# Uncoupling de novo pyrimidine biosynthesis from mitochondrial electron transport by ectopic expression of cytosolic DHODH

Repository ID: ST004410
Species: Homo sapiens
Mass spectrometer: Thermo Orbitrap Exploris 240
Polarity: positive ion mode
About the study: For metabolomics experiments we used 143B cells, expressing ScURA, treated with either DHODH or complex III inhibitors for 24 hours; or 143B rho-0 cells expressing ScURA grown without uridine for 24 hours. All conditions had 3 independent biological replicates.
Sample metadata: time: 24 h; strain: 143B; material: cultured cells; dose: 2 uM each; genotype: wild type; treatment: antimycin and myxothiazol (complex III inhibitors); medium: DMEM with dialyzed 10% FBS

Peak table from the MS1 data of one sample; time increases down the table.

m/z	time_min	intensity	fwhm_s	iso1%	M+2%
230.964	9.62	8.4e4	9	-	-
715.145	9.67	1.9e5	23	-	-
307.083	9.67	1.8e5	12	27	-
777.341	9.67	1.4e5	10	-	-
380.858	9.67	9.7e4	22	-	-
819.549	9.67	9.0e4	15	-	-
635.142	9.69	2.1e5	11	25	-
613.160	9.70	1.3e6	12	21	7
669.079	9.70	1.1e6	10	23	47
691.061	9.70	1.5e5	11	-	-
767.056	9.70	1.0e5	12	-	-
673.071	9.70	8.5e4	10	-	-
659.825	9.72	1.8e5	10	-	-
857.872	9.72	9.6e4	17	-	-
857.370	9.73	2.4e5	7	-	-
857.671	9.73	1.7e5	5	-	-
715.228	9.73	1.2e5	7	-	-
713.392	9.73	9.1e4	12	-	-
309.166	9.73	7.8e4	10	-	-
779.519	9.75	6.7e5	48	-	-
714.977	9.75	5.3e5	31	-	-
779.428	9.75	5.0e5	55	-	-
819.148	9.75	3.1e5	30	-	-
240.144	9.75	1.1e5	8	-	-
259.092	9.75	1.1e5	9	-	-
755.321	9.75	9.4e4	19	-	-
776.879	9.75	9.1e4	7	-	-
833.209	9.75	9.0e4	18	-	-
275.935	9.75	8.8e4	26	-	-
779.611	9.77	5.6e5	46	-	-
744.772	9.77	5.1e5	37	-	-
744.954	9.77	3.5e5	21	-	-
590.090	9.77	2.2e5	10	-	-
819.248	9.77	1.9e5	31	-	-
355.019	9.77	1.3e5	9	-	-
236.957	9.77	9.0e4	27	-	-
262.907	9.78	6.7e5	6	-	-
142.948	9.78	5.3e5	17	-	-
240.925	9.78	2.6e5	7	-	-
88.076	9.78	1.8e5	321	-	-
